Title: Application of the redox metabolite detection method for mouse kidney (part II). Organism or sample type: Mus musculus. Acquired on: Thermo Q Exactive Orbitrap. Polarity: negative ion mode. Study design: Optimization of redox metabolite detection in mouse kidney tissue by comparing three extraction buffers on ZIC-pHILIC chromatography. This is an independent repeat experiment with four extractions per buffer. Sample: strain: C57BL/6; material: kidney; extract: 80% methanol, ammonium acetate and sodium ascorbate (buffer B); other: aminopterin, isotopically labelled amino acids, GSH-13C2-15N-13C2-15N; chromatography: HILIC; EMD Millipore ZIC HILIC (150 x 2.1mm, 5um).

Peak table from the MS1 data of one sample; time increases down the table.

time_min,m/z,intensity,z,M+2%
7.61,142.917,2.7e5,-,-
7.61,140.919,2.2e5,-,-
7.61,125.900,1.3e5,-,-
7.61,418.184,9.6e4,-,-
7.61,288.055,7.2e4,-,-
7.61,230.987,6.9e4,-,-
7.63,198.041,7.7e4,-,-
7.63,276.932,6.9e4,-,-
7.63,330.862,6.7e4,-,-
7.66,252.884,2.6e5,-,-
7.66,198.954,1.1e5,-,-
7.66,347.135,9.9e4,-,-
7.68,88.004,5.8e5,-,-
7.68,254.882,2.8e5,-,-
7.68,217.119,1.4e5,-,-
7.68,273.146,8.8e4,-,-
7.68,180.813,7.4e4,-,-
7.71,178.815,2.2e5,-,-
7.71,125.900,1.2e5,-,-
7.71,232.925,1.0e5,-,-
7.71,286.912,1.0e5,-,-
7.71,189.003,1.0e5,-,-
7.71,230.968,6.6e4,-,-
7.73,316.004,3.4e5,1,82
7.73,210.932,3.3e5,-,-
7.73,248.945,3.1e5,1,-
7.73,141.067,2.0e5,-,-
7.73,359.049,1.5e5,1,-
7.73,170.833,1.5e5,-,-
7.73,226.012,1.4e5,-,-
7.73,176.817,1.3e5,-,-
7.73,332.146,1.2e5,-,-
7.73,214.783,9.3e4,-,-
7.73,209.934,9.2e4,-,-
7.73,226.977,8.9e4,-,-
7.73,217.108,7.9e4,-,-
7.73,136.878,7.7e4,-,-
7.73,229.997,7.4e4,-,-
7.73,364.119,7.3e4,-,-
7.75,277.086,3.2e5,-,-
7.75,246.947,2.9e5,-,-
7.75,175.061,2.5e5,-,-
7.75,159.078,2.4e5,-,-
7.75,301.012,1.6e5,-,-
7.75,240.051,1.1e5,-,-
7.75,208.986,1.1e5,-,-
7.75,168.836,9.4e4,-,-
7.75,388.111,8.8e4,-,-
7.75,329.923,8.7e4,-,-
7.75,130.957,7.7e4,-,-
7.75,285.073,7.3e4,-,-
7.75,162.839,7.1e4,-,-
7.75,486.221,7.0e4,-,-
7.75,138.875,6.6e4,-,-
7.77,269.070,1.4e5,-,-
7.77,312.908,1.0e5,-,-
7.77,228.088,7.7e4,-,-
7.78,142.999,4.8e5,-,-
7.78,202.036,3.4e5,-,-
7.78,287.052,3.3e5,-,-
7.78,330.919,2.6e5,1,46
7.78,168.018,2.4e5,-,-
7.78,224.980,2.2e5,-,-
7.78,331.054,2.0e5,-,-
7.78,222.044,1.4e5,-,-
7.78,205.083,8.6e4,-,-
7.78,236.078,8.5e4,-,-
7.78,258.982,7.2e4,-,-
7.78,301.043,6.6e4,-,-
7.80,215.033,2.5e5,-,-
7.80,116.035,2.4e5,-,-
7.80,94.925,2.3e5,-,-
7.80,99.009,1.6e5,-,-
7.80,308.995,1.5e5,-,-
7.80,217.030,1.1e5,-,-
7.80,154.999,1.0e5,-,-
7.80,158.983,8.8e4,-,-
7.80,246.109,8.2e4,-,-
7.82,334.992,2.2e5,1,-
7.83,201.052,6.6e5,-,-
7.83,92.928,4.1e5,-,-
7.83,133.014,3.1e5,-,-
7.83,80.965,2.3e5,-,-
7.83,103.004,2.3e5,-,-
7.83,323.079,2.1e5,-,-
7.83,301.104,2.0e5,-,-
7.83,249.042,1.5e5,-,-
7.83,405.076,1.4e5,1,47
7.83,134.895,1.2e5,-,-
7.83,242.115,1.1e5,-,-
7.83,110.976,1.1e5,-,-
7.83,317.032,9.9e4,-,-
7.83,380.101,8.8e4,-,-
7.83,258.135,7.5e4,-,-
7.85,132.868,5.6e5,-,-
7.85,372.115,2.8e5,-,-
7.85,74.962,2.1e5,-,-
7.85,307.048,2.0e5,-,-
7.85,199.805,1.5e5,-,-
7.85,427.058,1.2e5,-,-
7.85,169.025,1.2e5,-,-
7.85,357.180,1.0e5,-,-
7.85,256.030,8.5e4,-,-
7.85,331.029,7.0e4,-,-
7.88,216.954,2.1e5,-,-
7.88,393.157,2.0e5,-,-
7.88,288.145,2.0e5,-,-
7.88,350.073,1.6e5,-,-
7.88,254.033,1.3e5,-,-
7.88,262.130,1.2e5,-,-
7.88,102.028,1.0e5,-,-
7.88,76.959,7.4e4,-,-
7.90,197.078,2.5e5,-,-
7.90,145.051,1.9e5,-,-
7.90,325.040,1.3e5,-,-
7.90,395.154,1.2e5,-,-
7.90,83.014,1.1e5,-,-
7.90,244.130,7.5e4,-,-
7.90,236.078,7.2e4,-,-
7.90,224.083,7.1e4,-,-
7.90,248.700,6.7e4,-,-
7.90,255.366,6.7e4,-,-
7.93,73.029,6.0e5,-,-
7.93,158.119,3.0e5,-,-
7.93,332.112,1.4e5,-,-
7.93,279.066,1.2e5,-,-
7.93,257.114,1.2e5,-,-
7.93,372.178,1.1e5,-,-
7.93,275.041,9.1e4,-,-
7.93,357.031,8.3e4,-,-
7.93,359.099,7.6e4,-,-
7.93,636.202,7.4e4,-,-
7.93,298.140,7.1e4,-,-
7.93,518.284,7.0e4,-,-
7.95,255.032,1.1e5,-,-
7.95,160.098,3.4e5,-,-
7.95,135.040,3.1e5,-,-
7.95,808.123,3.0e5,-,-
7.95,87.020,1.5e5,-,-
7.95,316.981,1.0e5,-,-
7.95,309.064,9.6e4,-,-
7.95,454.154,9.4e4,-,-
7.98,220.119,2.1e5,-,-
7.98,246.057,1.1e5,-,-
7.98,247.048,1.1e5,-,-
7.98,319.140,1.1e5,-,-
7.98,312.193,7.7e4,-,-
7.99,248.700,1.1e5,-,-
8.00,403.556,6.0e5,1,-
8.00,194.986,4.0e5,-,-
8.00,161.026,2.3e5,-,-
8.00,287.125,2.1e5,-,-
8.00,114.056,1.5e5,-,-
8.00,239.016,9.6e4,-,-
8.00,286.522,9.0e4,-,-
8.00,256.030,7.3e4,-,-
8.02,84.009,5.3e5,-,-
8.02,135.021,5.3e5,-,-
8.02,135.071,3.6e5,-,-
8.02,197.808,3.2e5,-,-
8.02,135.012,3.1e5,-,-
8.02,195.811,2.2e5,-,-
8.02,377.124,1.7e5,-,-
8.02,519.152,1.6e5,1,-
8.02,354.094,1.4e5,-,-
8.02,295.013,1.2e5,-,-
8.02,250.947,1.0e5,-,-
8.02,242.115,1.0e5,-,-
8.02,381.543,9.5e4,-,-
8.02,232.069,9.0e4,-,-
8.02,288.128,7.6e4,-,-
8.05,432.173,2.4e5,1,-
8.05,404.057,2.3e5,-,-
8.05,330.132,1.5e5,-,-
8.05,332.125,1.3e5,-,-
8.05,247.047,1.2e5,-,-
8.05,378.098,1.1e5,-,-
8.05,544.220,1.1e5,-,-
8.05,355.125,7.7e4,-,-
8.05,273.110,7.4e4,-,-
8.07,368.158,2.7e5,1,-
8.07,245.114,5.0e5,1,-
8.07,419.091,2.8e5,1,51
8.07,332.146,2.3e5,-,-
8.07,357.030,1.4e5,-,-
8.07,228.993,1.4e5,-,-
8.07,574.053,1.4e5,-,-
8.07,273.072,1.3e5,-,-
8.07,282.061,1.2e5,-,-
8.07,250.145,1.1e5,-,-
8.07,564.168,1.0e5,-,-
8.07,430.194,9.6e4,-,-
8.07,253.094,9.0e4,-,-
8.07,406.149,8.3e4,-,-
8.07,312.193,7.8e4,-,-
8.10,341.147,5.3e5,1,-
8.10,351.008,2.2e5,-,-
8.10,230.072,1.3e5,-,-
8.10,136.863,1.2e5,-,-
8.10,252.944,1.2e5,-,-
